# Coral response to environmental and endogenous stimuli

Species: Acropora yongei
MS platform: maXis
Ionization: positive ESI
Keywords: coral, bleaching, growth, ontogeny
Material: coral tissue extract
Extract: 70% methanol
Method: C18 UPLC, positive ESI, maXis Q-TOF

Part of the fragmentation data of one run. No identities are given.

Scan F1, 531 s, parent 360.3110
m/z Relative
90.9765 0.37
100.9329 0.28
104.9692 0.39
105.0712 0.96
106.0711 0.37
122.9784 0.24
145.1019 0.35
149.1232 0.44
155.9883 0.33
158.9626 0.37
173.0967 0.31
215.1054 1.00
216.0894 0.44
358.2411 0.26

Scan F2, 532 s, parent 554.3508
m/z Relative
119.0879 0.53
174.0826 0.81
183.1167 0.76
216.9210 0.55
226.9504 0.63
241.1553 0.51
250.1476 0.55
265.9710 0.72
282.9689 0.74
336.9386 1.00
352.9234 0.63
411.2366 0.66
417.2313 0.60
475.0423 0.58
512.3347 0.62
523.8222 0.67
551.4799 0.77
551.6268 0.50

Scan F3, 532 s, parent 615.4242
m/z Relative
208.0129 0.93
226.9414 0.64
233.0865 0.80
274.1734 0.69
275.0870 0.66
295.1560 0.76
335.2566 0.67
343.1369 0.64
349.2020 0.91
399.2063 0.71
421.9070 1.00
449.3392 0.73
510.8357 0.70
520.4025 0.66
527.2942 0.67
546.4809 0.94
550.3168 0.64
555.2955 0.73

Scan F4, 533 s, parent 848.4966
m/z Relative
184.0692 0.19
200.9526 0.18
305.2107 0.31
341.3134 0.19
392.2420 0.15
437.8904 0.13
506.9119 0.12
521.3654 0.11
526.3153 0.12
579.9148 0.13
643.5547 0.12
645.5068 1.00
646.5089 0.55
647.5208 0.18
663.5234 0.55
830.5173 0.16
831.5672 0.12
846.6150 0.12

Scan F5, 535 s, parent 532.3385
m/z Relative
147.0361 0.49
150.1266 0.68
158.9656 0.48
200.9532 0.71
231.1134 0.69
262.9231 0.55
391.2865 1.00
396.8649 0.52
445.2619 0.55
447.3473 0.52
450.7633 0.74
466.3048 0.61
467.3454 0.61
473.2972 0.55
488.8318 0.53
490.2365 0.51
515.2910 0.51
530.3884 0.61

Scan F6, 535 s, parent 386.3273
m/z Relative
91.0565 0.12
93.0690 0.14
103.0599 0.15
105.0702 1.00
113.0996 0.16
122.0962 0.37
148.0732 0.12
185.1318 0.12
190.1230 0.11
205.1445 0.11
209.1287 0.12
231.1739 0.13
249.1672 0.17
257.1338 0.14
302.2388 0.13
324.3287 0.16
350.2861 0.13
368.3319 0.15

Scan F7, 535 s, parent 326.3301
m/z Relative
106.0345 0.16
143.0931 0.26
144.1402 0.40
158.1561 0.36
159.1588 0.28
187.1873 0.30
232.0735 0.27
256.2616 1.00
257.2668 0.23
258.0857 0.28
258.2680 0.22
263.1846 0.33
311.1609 0.35
324.1638 0.36

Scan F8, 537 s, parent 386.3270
m/z Relative
97.1016 0.16
105.0697 1.00
109.0623 0.19
109.1018 0.17
120.0808 0.20
122.0941 0.28
123.1224 0.19
124.1182 0.17
135.0766 0.18
145.0953 0.17
158.1164 0.16
159.1164 0.18
163.1533 0.22
188.1527 0.19
215.0793 0.19
218.1519 0.18
223.1389 0.19
229.1936 0.19

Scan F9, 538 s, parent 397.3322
m/z Relative
143.0828 0.55
147.1141 0.50
155.0858 0.44
157.1024 0.72
159.1153 1.00
169.0998 0.50
183.1176 0.53
185.1319 0.69
197.1336 0.55
199.1480 0.76
211.1489 0.81
212.1524 0.46
213.1624 0.81
225.1624 0.87
239.1801 0.85
253.1956 0.49
295.2385 0.45
329.2397 0.46

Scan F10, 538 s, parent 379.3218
m/z Relative
93.0727 0.15
109.1034 0.13
117.0681 0.12
123.1167 0.17
125.1352 0.12
127.0571 0.12
135.0067 0.12
156.0895 0.12
157.1003 1.00
159.1162 0.58
160.1205 0.29
179.1056 0.13
179.1820 0.14
183.1154 0.18
197.1347 0.13
199.1512 0.23
211.1495 0.18
237.1544 0.12

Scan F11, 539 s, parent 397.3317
m/z Relative
97.1008 0.37
105.0728 0.34
131.0845 0.51
143.0853 0.37
159.1159 0.60
171.1157 0.32
183.1180 0.43
184.1211 0.38
185.1327 0.38
196.1219 0.42
197.1340 0.73
201.1698 0.36
211.1481 0.33
213.1631 1.00
225.1612 0.48
239.1781 0.39
253.1919 0.46
329.2478 0.38

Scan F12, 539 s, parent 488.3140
m/z Relative
158.9621 0.94
168.0770 0.83
193.0832 0.67
193.1274 1.00
200.9596 0.86
210.0666 0.77
226.9526 0.63
269.2485 0.84
272.8756 0.83
313.2548 0.66
335.2226 0.77
359.1444 0.77
389.2827 0.73
418.3241 0.79
419.2934 0.66
427.3434 0.90
445.2675 0.69
445.3030 0.67

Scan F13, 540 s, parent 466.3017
m/z Relative
91.0578 1.00
132.0969 0.66
184.0733 0.68
209.0813 0.69
260.9278 0.66
293.0901 0.76
295.0080 0.94
307.2501 0.83
327.2398 0.80
329.2384 0.62
355.0790 0.70
359.2086 0.73
391.3195 0.62
397.2312 0.73
422.3431 0.65
456.3339 0.80
463.3357 0.79
464.3203 0.79

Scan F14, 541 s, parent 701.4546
m/z Relative
132.0237 0.70
147.0400 0.56
158.9654 0.80
171.0780 0.61
226.9503 0.86
233.1070 0.63
236.0270 0.71
263.0893 0.62
373.1617 0.59
393.2114 0.66
411.2231 0.64
430.9121 1.00
435.3413 0.60
552.5161 0.60
581.2953 0.72
645.3663 0.57
666.4155 0.56
699.4144 0.91

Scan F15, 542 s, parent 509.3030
m/z Relative
95.0468 0.08
104.1062 0.09
104.1325 0.09
130.9671 0.07
141.0688 0.08
200.9406 0.08
203.0308 0.07
254.8904 0.06
271.9034 0.06
309.1401 0.09
361.2520 0.07
441.3337 1.00
442.3339 0.37
443.3505 0.13
451.1788 0.06
493.5367 0.07
494.3664 0.06
506.3681 0.07

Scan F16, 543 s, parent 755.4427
m/z Relative
184.0744 0.15
197.9753 0.14
208.0007 0.13
269.1897 0.14
311.1168 0.13
337.1127 0.21
347.1917 0.17
396.4263 0.17
443.2456 0.16
461.2659 0.14
531.3536 0.14
567.4849 0.14
573.4674 0.14
594.3276 0.14
613.9866 0.14
653.3841 0.14
687.4734 1.00
688.4760 0.33

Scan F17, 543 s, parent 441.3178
m/z Relative
121.1006 0.13
149.1350 0.15
185.1362 0.17
187.1455 0.16
211.1441 0.14
237.0710 0.18
269.2254 0.12
289.2462 0.13
319.1900 0.21
331.2603 0.34
352.1752 0.10
371.2194 0.10
407.3784 0.12
423.3134 0.11
437.5120 0.12
438.4994 0.63
439.2288 0.18
439.5014 1.00

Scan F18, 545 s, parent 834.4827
m/z Relative
184.0718 0.35
226.9493 0.16
341.3047 0.22
383.2523 0.15
421.2609 0.14
430.9105 0.19
433.3307 0.12
577.1678 0.13
617.4755 1.00
618.4736 0.64
619.4941 0.13
649.5029 0.63
650.3623 0.12
650.4731 0.16
650.5072 0.34
652.5047 0.18
802.4833 0.16
803.4791 0.16

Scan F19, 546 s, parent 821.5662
m/z Relative
168.0821 0.17
184.0711 1.00
238.0860 0.14
339.2903 0.15
417.0591 0.14
438.4923 0.17
463.3455 0.14
539.1948 0.14
582.8845 0.20
637.5082 0.15
654.3987 0.16
687.4830 0.38
692.4502 0.18
757.6230 0.15
759.3276 0.16
761.5448 0.18
819.4284 0.15
819.5848 0.24

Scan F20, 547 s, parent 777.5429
m/z Relative
113.1375 0.24
161.0143 0.22
163.0358 0.22
184.0710 1.00
185.0827 0.26
207.9959 0.24
223.1263 0.22
253.1154 0.24
260.0681 0.31
334.3174 0.25
350.2742 0.23
395.3273 0.22
438.4881 0.28
548.4374 0.25
581.3603 0.27
608.8863 0.22
641.4769 0.22
742.0191 0.23

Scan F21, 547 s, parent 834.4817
m/z Relative
123.0403 0.18
184.0731 0.34
211.1130 0.14
223.0965 0.13
226.9540 0.23
277.1793 0.40
320.2622 0.15
341.3089 0.15
362.9300 0.30
364.2094 0.26
430.9044 0.24
617.4761 1.00
618.4813 0.59
619.4841 0.15
649.5075 0.78
650.5068 0.57
802.5052 0.15
832.5898 0.25

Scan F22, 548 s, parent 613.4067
m/z Relative
175.1715 0.51
201.9499 0.53
226.9507 1.00
243.9388 0.52
248.1343 0.68
254.9074 0.68
272.0392 0.54
320.1019 0.65
396.3092 0.56
441.2889 0.49
461.2552 0.56
530.3564 0.48
541.7327 0.53
543.4155 0.63
545.4747 0.55
546.5136 0.58
555.3523 0.52
611.3828 0.74

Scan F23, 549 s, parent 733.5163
m/z Relative
175.1561 0.32
181.0521 0.27
184.0736 0.27
226.9598 0.38
264.9278 0.27
278.2159 0.28
392.0862 0.29
393.1982 0.28
393.2996 1.00
394.3017 0.42
395.3115 0.60
396.3339 0.50
421.9002 0.28
434.1698 0.36
475.1609 0.30
551.4528 0.34
551.4817 0.30
730.3249 0.35

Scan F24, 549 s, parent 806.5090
m/z Relative
154.0733 0.20
158.9631 0.21
184.0733 1.00
200.9617 0.26
226.9511 0.33
239.0190 0.21
331.2069 0.20
346.2718 0.20
360.3189 0.30
438.5069 0.30
439.5149 0.29
469.2675 0.24
470.3731 0.22
472.9077 0.20
506.3357 0.22
514.8936 0.22
622.5219 0.22
803.5207 0.27

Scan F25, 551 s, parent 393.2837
m/z Relative
121.0297 0.05
122.0312 0.05
148.8074 0.06
149.0221 1.00
150.0261 0.08
167.0338 0.12
184.0793 0.04
211.0232 0.09
249.1413 0.06
281.1722 0.34
281.9186 0.04
282.1701 0.06
282.3364 0.03
327.2589 0.05
334.2843 0.05
342.0869 0.06
373.8091 0.03
391.1908 0.04

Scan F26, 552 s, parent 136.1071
m/z Relative
91.0543 0.05
103.0547 0.06
106.0666 0.11
108.0851 0.07
118.0628 0.08
119.0726 0.14
120.0813 0.74
120.9454 0.06
121.0881 1.00
121.1140 0.06
122.0929 0.08
124.0710 0.08
129.8471 0.05
131.0632 0.06
132.0836 0.05
134.0955 0.18

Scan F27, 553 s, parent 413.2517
m/z Relative
90.9744 0.13
95.0974 0.13
97.0617 0.12
149.1278 0.13
150.1266 0.11
150.1576 0.11
171.0031 0.32
172.0058 0.14
189.0138 0.69
190.0152 0.10
259.1342 0.11
264.1754 0.16
301.1377 1.00
302.1369 0.12
321.1202 0.11
369.3087 0.10
370.3114 0.12
393.3265 0.16

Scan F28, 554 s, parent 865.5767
m/z Relative
226.9464 0.12
289.1110 0.08
311.2086 0.07
337.0804 0.08
361.3208 0.09
393.1489 0.09
393.2960 0.58
394.2959 0.34
439.5168 0.09
458.2625 0.08
472.2132 0.08
495.2980 1.00
495.3630 0.09
495.4077 0.09
496.3022 0.36
497.3179 0.10
683.5200 0.08
849.5757 0.09

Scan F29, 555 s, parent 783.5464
m/z Relative
159.0348 0.04
184.0736 0.17
184.1003 0.03
301.1435 0.04
309.1331 0.03
378.9190 0.08
393.2942 1.00
394.2987 0.22
395.3047 0.05
413.2648 0.64
414.2626 0.17
415.2751 0.03
432.2738 0.03
446.8351 0.03
514.8868 0.04
518.4954 0.03
752.6244 0.03
766.5990 0.05

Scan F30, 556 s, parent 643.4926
m/z Relative
158.9575 0.12
239.9754 0.12
245.2245 0.12
262.2528 0.50
263.2585 0.14
280.2608 0.27
332.2997 0.12
378.9419 0.18
500.4798 0.44
501.4870 0.20
502.4949 0.13
518.4896 1.00
519.4939 0.36
520.5063 0.13
547.4354 0.23
548.4160 0.15
588.2449 0.12
641.4657 0.12
